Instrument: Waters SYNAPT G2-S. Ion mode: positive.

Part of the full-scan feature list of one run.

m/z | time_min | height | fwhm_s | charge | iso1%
358.367 | 1.67 | 2.1e4 | 12 | - | -
582.272 | 1.72 | 4.4e4 | 44 | - | -
524.370 | 1.77 | 2.9e5 | 12 | 1 | 22
562.326 | 1.77 | 3.9e4 | 12 | - | -
546.352 | 1.77 | 3.2e4 | 12 | - | -
256.263 | 1.82 | 1.7e4 | 12 | - | -
372.347 | 2.30 | 2.4e4 | 17 | - | -
284.294 | 2.63 | 1.6e4 | 12 | - | -
681.995 | 3.65 | 3.5e4 | 148 | - | -
593.943 | 3.65 | 2.9e4 | 131 | 2 | 39
659.982 | 3.70 | 3.8e4 | 145 | 1 | 14
725.520 | 3.70 | 3.4e4 | 171 | 2 | 80
747.532 | 3.70 | 2.5e4 | 168 | 1 | 40
601.439 | 3.70 | 1.6e4 | 282 | - | -
616.458 | 3.70 | 1.4e4 | 125 | - | -
770.048 | 3.70 | 1.4e4 | 174 | - | -
549.917 | 3.70 | 1.4e4 | 163 | - | -
338.342 | 3.75 | 3.6e5 | 108 | 1 | 20
217.018 | 3.80 | 2.8e4 | 194 | - | -
441.297 | 3.85 | 8.5e4 | 174 | 1 | 28
637.468 | 3.85 | 5.6e4 | 160 | 2 | 69
659.480 | 3.93 | 5.5e4 | 171 | - | -
615.454 | 3.93 | 4.7e4 | 160 | 2 | 69
593.440 | 3.93 | 4.3e4 | 128 | - | -
703.506 | 3.93 | 4.2e4 | 177 | 2 | 77
549.415 | 3.93 | 2.3e4 | 159 | - | -
527.401 | 3.93 | 1.7e4 | 151 | 1 | 23
645.966 | 3.93 | 1.3e4 | 305 | - | -
413.266 | 3.98 | 1.1e5 | 264 | 1 | 23
681.493 | 3.98 | 4.8e4 | 171 | 1 | 34
457.271 | 3.98 | 4.7e4 | 183 | - | -
571.427 | 3.98 | 3.4e4 | 125 | 2 | 62
579.426 | 3.98 | 1.4e4 | 293 | 2 | 71
748.034 | 4.03 | 2.0e4 | 140 | - | -
638.469 | 4.03 | 1.8e4 | 162 | - | -
769.545 | 4.08 | 1.7e4 | 157 | - | -
127.148 | 4.08 | 1.3e4 | 139 | - | -
429.239 | 4.18 | 4.4e4 | 296 | - | -
660.483 | 4.18 | 1.7e4 | 192 | 1 | 12
219.175 | 4.28 | 2.0e4 | 14 | - | -
458.274 | 4.28 | 1.2e4 | 194 | - | -
455.312 | 4.72 | 1.8e4 | 162 | - | -
728.520 | 4.77 | 1.5e4 | 11 | - | -
778.537 | 4.89 | 3.4e4 | 11 | - | -
754.537 | 4.89 | 2.7e4 | 14 | - | -
679.510 | 4.95 | 3.1e4 | 14 | - | -
701.559 | 5.00 | 3.8e4 | 9 | 1 | 41
739.515 | 5.00 | 2.1e4 | 9 | - | -
723.540 | 5.00 | 1.6e4 | 12 | - | -
704.521 | 5.10 | 2.1e5 | 9 | 1 | 34
804.552 | 5.10 | 3.5e4 | 12 | 1 | 48
842.509 | 5.10 | 1.5e4 | 12 | - | -
742.477 | 5.15 | 6.0e4 | 12 | 1 | 41
727.508 | 5.15 | 1.4e4 | 12 | - | -
754.537 | 5.20 | 2.3e5 | 9 | 1 | 42
792.494 | 5.20 | 7.6e4 | 9 | 1 | 46
549.487 | 5.30 | 2.2e4 | 11 | - | -
780.553 | 5.38 | 4.5e5 | 11 | 1 | 38
730.537 | 5.38 | 3.6e5 | 17 | 1 | 37
818.509 | 5.38 | 1.1e5 | 11 | - | -
768.493 | 5.38 | 9.7e4 | 17 | 1 | 37
802.535 | 5.38 | 5.4e4 | 11 | - | -
752.520 | 5.38 | 5.0e4 | 17 | 1 | 41
820.510 | 5.38 | 1.8e4 | 17 | - | -
830.567 | 5.38 | 1.4e4 | 20 | - | -
599.502 | 5.48 | 1.4e5 | 9 | - | -
655.470 | 5.48 | 8.6e4 | 9 | - | -
313.273 | 5.48 | 1.8e4 | 12 | - | -
794.508 | 5.58 | 1.3e5 | 12 | 1 | 40
625.518 | 5.58 | 1.7e4 | 15 | 1 | 42
756.552 | 5.63 | 4.8e5 | 9 | 1 | 39
575.503 | 5.63 | 8.7e4 | 12 | 1 | 40
778.536 | 5.63 | 6.7e4 | 12 | 1 | 41
631.469 | 5.63 | 2.7e4 | 12 | - | -
780.553 | 5.68 | 1.8e5 | 12 | 1 | 40
806.569 | 5.68 | 9.8e4 | 12 | 1 | 46
818.509 | 5.68 | 5.1e4 | 12 | 1 | 44
844.524 | 5.68 | 3.2e4 | 18 | 1 | 51
802.534 | 5.68 | 2.7e4 | 12 | - | -
828.550 | 5.68 | 1.6e4 | 9 | - | -
337.105 | 5.78 | 2.3e5 | 366 | 1 | 16
768.554 | 5.91 | 2.3e4 | 9 | - | -
782.569 | 5.96 | 2.4e5 | 15 | 1 | 41
820.524 | 5.96 | 6.7e4 | 12 | 1 | 44
804.551 | 5.96 | 3.0e4 | 12 | 1 | 52
601.518 | 6.06 | 2.0e5 | 9 | 1 | 36
625.519 | 6.06 | 4.1e4 | 9 | - | -
575.503 | 6.06 | 2.8e4 | 9 | 1 | 42
657.485 | 6.06 | 2.1e4 | 12 | 1 | 44
756.554 | 6.11 | 5.3e6 | 9 | 1 | 44
369.351 | 6.11 | 5.0e5 | 12 | 1 | 25
794.510 | 6.11 | 3.8e5 | 9 | 1 | 41
778.535 | 6.11 | 2.7e5 | 9 | 1 | 38
730.537 | 6.11 | 3.4e4 | 12 | 1 | 41
832.585 | 6.11 | 2.2e4 | 9 | - | -
744.552 | 6.16 | 6.5e4 | 17 | 1 | 41
703.574 | 6.21 | 1.3e6 | 14 | 1 | 33
741.530 | 6.21 | 3.0e5 | 11 | 1 | 38
725.555 | 6.21 | 2.7e5 | 11 | 1 | 38
184.073 | 6.21 | 1.0e5 | 20 | 1 | 6
806.569 | 6.34 | 3.7e6 | 14 | 1 | 44
844.525 | 6.34 | 6.9e5 | 14 | 1 | 41
828.551 | 6.34 | 4.2e5 | 14 | 1 | 45
706.538 | 6.39 | 9.3e5 | 14 | - | -
744.493 | 6.39 | 1.6e5 | 9 | 1 | 37
832.583 | 6.49 | 8.9e4 | 12 | 1 | 49
870.540 | 6.49 | 3.1e4 | 12 | 1 | 49
854.566 | 6.49 | 1.5e4 | 12 | 1 | 53
729.590 | 6.54 | 2.1e4 | 12 | 1 | 41
339.289 | 6.59 | 1.5e4 | 23 | 1 | 26
732.554 | 6.65 | 9.2e6 | 12 | 1 | 38
770.509 | 6.65 | 1.2e6 | 12 | 1 | 40
754.534 | 6.65 | 1.2e6 | 12 | 1 | 35
651.533 | 6.65 | 6.5e4 | 12 | 1 | 41
711.435 | 6.65 | 5.6e4 | 12 | 1 | 35
695.461 | 6.65 | 4.1e4 | 12 | 1 | 40
733.514 | 6.65 | 2.7e4 | 9 | - | -
551.502 | 6.65 | 2.5e4 | 12 | - | -
571.469 | 6.65 | 1.7e4 | 9 | - | -
782.569 | 6.75 | 2.0e7 | 14 | 1 | 66
804.551 | 6.75 | 2.2e6 | 14 | 1 | 39
820.524 | 6.75 | 1.8e6 | 14 | 1 | 38
184.073 | 6.75 | 7.2e5 | 14 | 1 | 4
764.522 | 6.75 | 1.3e5 | 11 | 1 | 41
761.450 | 6.75 | 7.0e4 | 11 | - | -
745.476 | 6.75 | 7.0e4 | 11 | - | -
623.503 | 6.75 | 5.6e4 | 11 | - | -
872.539 | 6.75 | 4.3e4 | 20 | 1 | 45
125.000 | 6.75 | 2.5e4 | 14 | - | -
577.518 | 6.88 | 1.7e5 | 14 | 1 | 35
705.589 | 6.88 | 5.9e4 | 9 | - | -
836.543 | 6.88 | 1.5e4 | 14 | 1 | 54
808.585 | 6.93 | 1.2e6 | 12 | 1 | 43
846.540 | 6.93 | 2.1e5 | 12 | 1 | 43
830.566 | 6.93 | 1.4e5 | 12 | 1 | 47
790.537 | 6.93 | 1.8e4 | 12 | 1 | 62
758.570 | 7.03 | 1.5e7 | 12 | 1 | 72
780.550 | 7.03 | 2.5e6 | 12 | 1 | 41
796.524 | 7.03 | 2.0e6 | 15 | 1 | 39
184.073 | 7.03 | 8.6e5 | 12 | 1 | 4
737.450 | 7.03 | 6.8e4 | 15 | 1 | 38
721.477 | 7.03 | 6.4e4 | 15 | 1 | 38
597.485 | 7.03 | 5.7e4 | 15 | 1 | 38
125.000 | 7.03 | 2.9e4 | 12 | - | -
86.097 | 7.03 | 2.3e4 | 12 | - | -
864.513 | 7.03 | 1.6e4 | 15 | 1 | 67
496.339 | 7.03 | 1.4e4 | 29 | - | -
627.534 | 7.08 | 2.3e6 | 12 | 1 | 38
341.304 | 7.08 | 1.7e5 | 12 | 1 | 20
909.546 | 7.08 | 8.5e4 | 12 | - | -
549.487 | 7.08 | 2.3e4 | 12 | - | -
690.504 | 7.08 | 2.2e4 | 9 | - | -
269.226 | 7.08 | 1.6e4 | 23 | - | -
887.560 | 7.08 | 1.3e4 | 20 | - | -
683.500 | 7.13 | 7.7e4 | 12 | 1 | 39
653.549 | 7.18 | 1.6e4 | 17 | - | -
784.584 | 7.23 | 2.0e6 | 14 | 1 | 42
740.522 | 7.23 | 7.3e5 | 11 | 1 | 34
599.503 | 7.23 | 4.4e5 | 11 | 1 | 37
822.540 | 7.23 | 4.1e5 | 14 | 1 | 41
806.566 | 7.23 | 2.9e5 | 14 | 1 | 39
762.505 | 7.23 | 6.6e4 | 11 | - | -
313.273 | 7.23 | 6.0e4 | 14 | - | -
834.599 | 7.23 | 2.5e4 | 14 | 1 | 56
763.469 | 7.23 | 1.6e4 | 14 | - | -
603.534 | 7.31 | 6.7e5 | 11 | 1 | 35
812.543 | 7.31 | 2.7e5 | 11 | 1 | 42
577.518 | 7.31 | 4.3e4 | 14 | 1 | 39
885.545 | 7.31 | 3.0e4 | 11 | - | -
217.018 | 7.31 | 1.3e4 | 130 | - | -
834.525 | 7.36 | 3.5e4 | 14 | - | -
766.536 | 7.41 | 1.8e5 | 12 | 1 | 42
625.519 | 7.41 | 8.8e4 | 12 | 1 | 42
339.289 | 7.41 | 2.3e4 | 12 | - | -
788.519 | 7.41 | 1.8e4 | 12 | 1 | 46
716.521 | 7.51 | 1.5e5 | 12 | 1 | 37
575.503 | 7.51 | 1.4e5 | 12 | 1 | 37
846.539 | 7.51 | 1.1e5 | 12 | 1 | 43
830.566 | 7.51 | 7.0e4 | 15 | 1 | 46
784.584 | 7.56 | 8.5e6 | 12 | 1 | 49
822.540 | 7.56 | 1.1e6 | 12 | 1 | 40
806.567 | 7.56 | 9.9e5 | 12 | 1 | 39
808.582 | 7.56 | 7.2e5 | 12 | 1 | 40
184.073 | 7.56 | 1.7e5 | 12 | - | -
746.568 | 7.56 | 1.0e5 | 12 | 1 | 41
763.466 | 7.56 | 4.5e4 | 12 | 1 | 41
747.493 | 7.56 | 3.2e4 | 12 | - | -
874.554 | 7.56 | 2.6e4 | 12 | - | -
788.542 | 7.61 | 3.0e4 | 12 | 1 | 42
742.537 | 7.71 | 2.3e4 | 14 | 1 | 46
601.518 | 7.71 | 2.2e4 | 17 | 1 | 42
810.600 | 7.79 | 2.7e5 | 14 | 1 | 44
848.555 | 7.79 | 7.2e4 | 14 | 1 | 46
796.584 | 7.79 | 3.6e4 | 14 | 1 | 47
832.581 | 7.79 | 3.4e4 | 14 | 1 | 48
629.549 | 7.89 | 2.0e5 | 12 | 1 | 38
685.516 | 7.89 | 9.1e4 | 12 | 1 | 42
666.602 | 7.89 | 1.5e4 | 84 | - | -
413.266 | 7.94 | 6.6e4 | 96 | - | -
441.297 | 7.94 | 4.3e4 | 130 | - | -
337.105 | 7.99 | 2.3e5 | 93 | 1 | 15
365.136 | 7.99 | 1.6e5 | 130 | - | -
353.079 | 8.04 | 3.5e4 | 93 | - | -
766.537 | 8.04 | 2.8e4 | 15 | 1 | 49
523.378 | 8.04 | 2.7e4 | 12 | - | -
457.271 | 8.04 | 2.6e4 | 93 | - | -
539.352 | 8.04 | 2.0e4 | 12 | - | -
261.110 | 8.04 | 1.9e4 | 93 | - | -
625.518 | 8.04 | 1.6e4 | 15 | 1 | 48
772.584 | 8.09 | 6.0e4 | 12 | 1 | 44
429.239 | 8.09 | 3.1e4 | 93 | - | -
810.540 | 8.09 | 2.1e4 | 9 | 1 | 45
414.269 | 8.09 | 1.6e4 | 130 | - | -
784.584 | 8.19 | 2.9e5 | 23 | - | -
810.600 | 8.19 | 2.4e5 | 14 | 1 | 42
731.605 | 8.19 | 1.9e5 | 11 | 1 | 37
769.559 | 8.19 | 6.2e4 | 14 | 1 | 44
848.555 | 8.19 | 6.2e4 | 14 | 1 | 47
753.587 | 8.19 | 5.1e4 | 14 | 1 | 42
832.581 | 8.19 | 3.1e4 | 14 | 1 | 49
629.549 | 8.19 | 2.5e4 | 14 | 1 | 47
834.599 | 8.27 | 7.0e5 | 11 | 1 | 46
872.556 | 8.27 | 1.5e5 | 11 | 1 | 47
856.582 | 8.27 | 8.4e4 | 11 | 1 | 48
522.597 | 8.32 | 3.7e4 | 79 | 1 | 41
734.569 | 8.37 | 1.6e6 | 12 | 1 | 38
772.524 | 8.37 | 3.2e5 | 12 | 1 | 37
756.549 | 8.37 | 1.9e5 | 12 | 1 | 36
713.451 | 8.37 | 1.6e4 | 12 | - | -
629.549 | 8.58 | 3.3e4 | 12 | 1 | 45
760.585 | 8.63 | 1.3e7 | 17 | 1 | 53
782.566 | 8.63 | 2.2e6 | 14 | 1 | 37
798.539 | 8.63 | 1.8e6 | 14 | 1 | 37
739.467 | 8.63 | 6.8e4 | 17 | 1 | 38
723.492 | 8.63 | 6.4e4 | 14 | 1 | 38
761.541 | 8.63 | 3.1e4 | 14 | - | -
866.527 | 8.63 | 1.6e4 | 17 | 1 | 71
761.640 | 8.63 | 1.5e4 | 14 | 3 | 75
761.659 | 8.63 | 1.3e4 | 14 | - | -
184.073 | 8.68 | 4.6e5 | 14 | 1 | 4
761.780 | 8.68 | 4.8e4 | 11 | - | -
599.501 | 8.68 | 2.8e4 | 14 | - | -
125.000 | 8.68 | 1.6e4 | 17 | - | -
798.595 | 8.68 | 1.4e4 | 14 | - | -
520.508 | 8.75 | 2.4e5 | 14 | 1 | 33
560.501 | 8.75 | 2.1e5 | 14 | 1 | 32
576.474 | 8.75 | 1.3e5 | 11 | 1 | 33
264.269 | 8.75 | 3.6e4 | 14 | - | -
792.553 | 8.86 | 6.5e4 | 12 | 1 | 45
651.533 | 8.86 | 3.4e4 | 12 | - | -
810.600 | 8.91 | 8.6e6 | 12 | 1 | 50
848.555 | 8.91 | 1.3e6 | 12 | 1 | 41
786.599 | 8.91 | 1.1e6 | 12 | 1 | 42
832.581 | 8.91 | 1.0e6 | 12 | 1 | 42
808.582 | 8.91 | 1.1e5 | 18 | 1 | 45
789.482 | 8.91 | 5.2e4 | 12 | 1 | 40
773.508 | 8.91 | 3.7e4 | 12 | - | -
900.569 | 8.91 | 2.5e4 | 12 | - | -
605.549 | 8.96 | 8.1e4 | 15 | 1 | 38
836.614 | 9.01 | 4.6e4 | 12 | 1 | 54
874.570 | 9.01 | 1.2e4 | 12 | - | -
786.600 | 9.24 | 9.4e6 | 14 | 1 | 62
824.556 | 9.24 | 3.3e5 | 17 | 1 | 41
808.582 | 9.24 | 3.0e5 | 14 | 1 | 41
184.073 | 9.24 | 2.0e5 | 11 | - | -
765.482 | 9.24 | 1.6e4 | 17 | 1 | 43
515.412 | 9.29 | 1.1e7 | 14 | 1 | 31
537.394 | 9.29 | 4.1e6 | 14 | 1 | 29
553.368 | 9.29 | 2.9e6 | 14 | 1 | 27
329.214 | 9.29 | 1.3e6 | 14 | 1 | 16
143.017 | 9.29 | 4.9e5 | 14 | 1 | 5
347.224 | 9.29 | 1.5e5 | 14 | 1 | 17
532.438 | 9.29 | 1.3e5 | 14 | 1 | 29
718.537 | 9.29 | 5.2e4 | 14 | 1 | 39
577.518 | 9.29 | 4.8e4 | 14 | 1 | 38
161.027 | 9.29 | 4.5e4 | 14 | - | -
389.271 | 9.29 | 2.9e4 | 14 | - | -
605.549 | 9.34 | 1.6e4 | 24 | 1 | 39
668.617 | 9.39 | 1.9e4 | 73 | 1 | 45
701.409 | 9.44 | 4.5e4 | 18 | 1 | 41
768.552 | 9.49 | 5.1e6 | 12 | 1 | 36
627.534 | 9.49 | 2.4e6 | 12 | 1 | 38
341.305 | 9.49 | 4.5e5 | 12 | 1 | 18
663.453 | 9.49 | 4.3e5 | 12 | 1 | 39
790.535 | 9.49 | 3.6e5 | 12 | 1 | 41
806.508 | 9.49 | 1.2e5 | 12 | 1 | 43
607.390 | 9.49 | 8.6e4 | 12 | 1 | 37
828.492 | 9.49 | 6.3e4 | 12 | - | -
844.465 | 9.49 | 6.1e4 | 12 | - | -
812.517 | 9.49 | 4.6e4 | 12 | 1 | 44
551.328 | 9.49 | 4.1e4 | 15 | 1 | 35
685.435 | 9.49 | 4.0e4 | 18 | 1 | 48
269.226 | 9.49 | 3.0e4 | 12 | - | -
744.552 | 9.87 | 1.6e5 | 12 | 1 | 41
603.534 | 9.87 | 1.5e5 | 12 | 1 | 35
766.533 | 9.87 | 2.0e4 | 15 | 1 | 47
834.597 | 9.92 | 2.4e5 | 15 | 1 | 43
836.613 | 9.92 | 1.3e5 | 12 | 1 | 42
774.600 | 9.92 | 3.6e4 | 15 | 1 | 45
184.073 | 9.92 | 2.9e4 | 15 | - | -
874.571 | 9.92 | 2.5e4 | 12 | 1 | 50
858.596 | 9.92 | 1.5e4 | 12 | 1 | 53
791.497 | 9.92 | 1.5e4 | 15 | - | -
812.616 | 9.97 | 1.9e6 | 15 | 1 | 45
850.571 | 9.97 | 4.2e5 | 15 | 1 | 39
679.469 | 10.35 | 2.1e4 | 15 | 1 | 46
261.110 | 10.40 | 2.1e4 | 393 | - | -
215.125 | 10.40 | 1.4e4 | 241 | - | -
551.409 | 10.68 | 1.5e4 | 14 | - | -
838.631 | 10.79 | 3.6e4 | 15 | 1 | 50
812.615 | 10.84 | 7.7e4 | 12 | 1 | 49
850.571 | 10.84 | 2.7e4 | 12 | 1 | 51
569.367 | 10.84 | 2.0e4 | 12 | - | -
585.340 | 10.84 | 1.6e4 | 12 | - | -
834.597 | 10.84 | 1.3e4 | 12 | 1 | 58
759.636 | 10.89 | 4.2e4 | 15 | 1 | 46
785.651 | 10.89 | 1.9e4 | 12 | 1 | 47
797.592 | 10.89 | 1.9e4 | 15 | 1 | 50
781.619 | 10.89 | 1.5e4 | 15 | 1 | 46
550.628 | 10.94 | 3.3e5 | 66 | 1 | 33
762.600 | 11.04 | 4.8e4 | 17 | 1 | 43
800.555 | 11.04 | 1.7e4 | 17 | - | -
605.453 | 11.22 | 3.0e4 | 17 | 1 | 37
589.479 | 11.22 | 2.8e4 | 17 | 1 | 37
549.487 | 11.22 | 2.5e4 | 17 | 1 | 39
655.470 | 11.22 | 2.2e4 | 17 | 1 | 40
639.495 | 11.22 | 1.6e4 | 17 | 1 | 45
811.668 | 11.32 | 8.5e4 | 12 | 1 | 48
849.624 | 11.32 | 2.9e4 | 12 | 1 | 47
833.650 | 11.32 | 2.3e4 | 12 | 1 | 56
788.615 | 11.37 | 1.7e6 | 15 | 1 | 36
826.572 | 11.37 | 2.6e5 | 15 | 1 | 45
810.597 | 11.37 | 1.5e5 | 15 | 1 | 44
184.073 | 11.37 | 3.1e4 | 12 | - | -
785.653 | 11.37 | 2.3e4 | 15 | 1 | 53
767.498 | 11.37 | 1.3e4 | 15 | 1 | 48
588.531 | 11.57 | 5.9e4 | 14 | 1 | 36
604.505 | 11.57 | 5.0e4 | 14 | 1 | 37
548.540 | 11.57 | 3.6e4 | 14 | 1 | 36
814.631 | 11.80 | 1.7e4 | 18 | 1 | 51
631.469 | 11.90 | 3.8e4 | 15 | 1 | 38
615.495 | 11.90 | 2.9e4 | 15 | 1 | 40
575.503 | 11.90 | 1.9e4 | 18 | 1 | 42
301.141 | 12.05 | 2.0e4 | 399 | - | -
657.484 | 12.23 | 1.7e4 | 29 | 1 | 42
565.425 | 12.33 | 1.3e4 | 15 | 1 | 51
399.250 | 13.40 | 1.6e4 | 640 | 1 | 23
645.466 | 13.45 | 2.1e4 | 264 | 2 | 70
667.477 | 13.45 | 2.0e4 | 286 | 2 | 74
689.491 | 13.45 | 1.7e4 | 361 | 2 | 67
711.505 | 13.45 | 1.4e4 | 248 | 2 | 77
402.357 | 13.45 | 1.3e4 | 645 | 1 | 27
725.520 | 13.50 | 3.7e4 | 35 | 2 | 78
747.533 | 13.50 | 3.0e4 | 35 | 2 | 73
623.451 | 13.50 | 2.1e4 | 264 | 2 | 67
601.439 | 13.50 | 1.9e4 | 277 | 2 | 62
579.427 | 13.50 | 1.6e4 | 274 | 2 | 56
770.048 | 13.50 | 1.6e4 | 29 | 2 | 53
430.389 | 13.50 | 1.5e4 | 271 | 1 | 28
791.558 | 13.50 | 1.3e4 | 32 | 2 | 82
813.683 | 13.58 | 7.0e5 | 14 | 1 | 45
659.481 | 13.58 | 6.4e4 | 29 | 2 | 69
681.494 | 13.58 | 5.9e4 | 32 | 2 | 71
615.455 | 13.58 | 5.2e4 | 35 | 2 | 63
703.506 | 13.58 | 5.0e4 | 35 | 2 | 75
593.441 | 13.58 | 4.5e4 | 35 | 2 | 58
637.970 | 13.58 | 4.1e4 | 35 | 1 | 13
571.428 | 13.58 | 3.5e4 | 35 | 2 | 63
549.415 | 13.58 | 2.4e4 | 38 | 2 | 52
1080.798 | 13.58 | 1.6e4 | 29 | 1 | 64
1124.825 | 13.58 | 1.4e4 | 29 | 1 | 64
1168.850 | 13.58 | 1.4e4 | 26 | 1 | 66
787.667 | 13.63 | 2.0e5 | 14 | - | -
758.221 | 13.63 | 6.8e4 | 20 | 1 | 70
591.496 | 13.63 | 6.6e4 | 14 | 1 | 35
578.659 | 13.63 | 3.1e4 | 17 | 1 | 46
607.466 | 13.63 | 2.5e4 | 14 | 1 | 42
992.744 | 13.63 | 1.6e4 | 26 | 1 | 52
1036.772 | 13.63 | 1.6e4 | 26 | 1 | 55
527.401 | 13.63 | 1.6e4 | 35 | 2 | 56
948.718 | 13.63 | 1.5e4 | 29 | 1 | 53
904.692 | 13.63 | 1.5e4 | 32 | - | -
860.666 | 13.63 | 1.4e4 | 29 | 1 | 54
413.266 | 13.68 | 1.2e5 | 373 | 1 | 23
313.273 | 13.68 | 4.9e4 | 81 | 1 | 19
429.239 | 13.68 | 4.3e4 | 379 | 1 | 25
149.024 | 13.68 | 3.6e4 | 200 | - | -
816.641 | 13.68 | 2.0e4 | 26 | 1 | 49
577.518 | 13.73 | 1.5e5 | 12 | 1 | 33
617.511 | 13.73 | 1.3e5 | 12 | 1 | 38
633.486 | 13.73 | 5.4e4 | 12 | - | -
683.500 | 13.73 | 4.7e4 | 9 | - | -
341.304 | 13.73 | 3.4e4 | 18 | - | -
217.018 | 13.73 | 3.2e4 | 139 | - | -
767.599 | 13.73 | 2.2e4 | 78 | 1 | 47
441.297 | 13.78 | 1.0e5 | 49 | 1 | 28
339.289 | 13.78 | 7.2e4 | 26 | 1 | 20
457.271 | 13.78 | 4.5e4 | 261 | 1 | 27
127.148 | 13.78 | 1.8e4 | 49 | - | -
419.314 | 13.78 | 1.6e4 | 52 | - | -
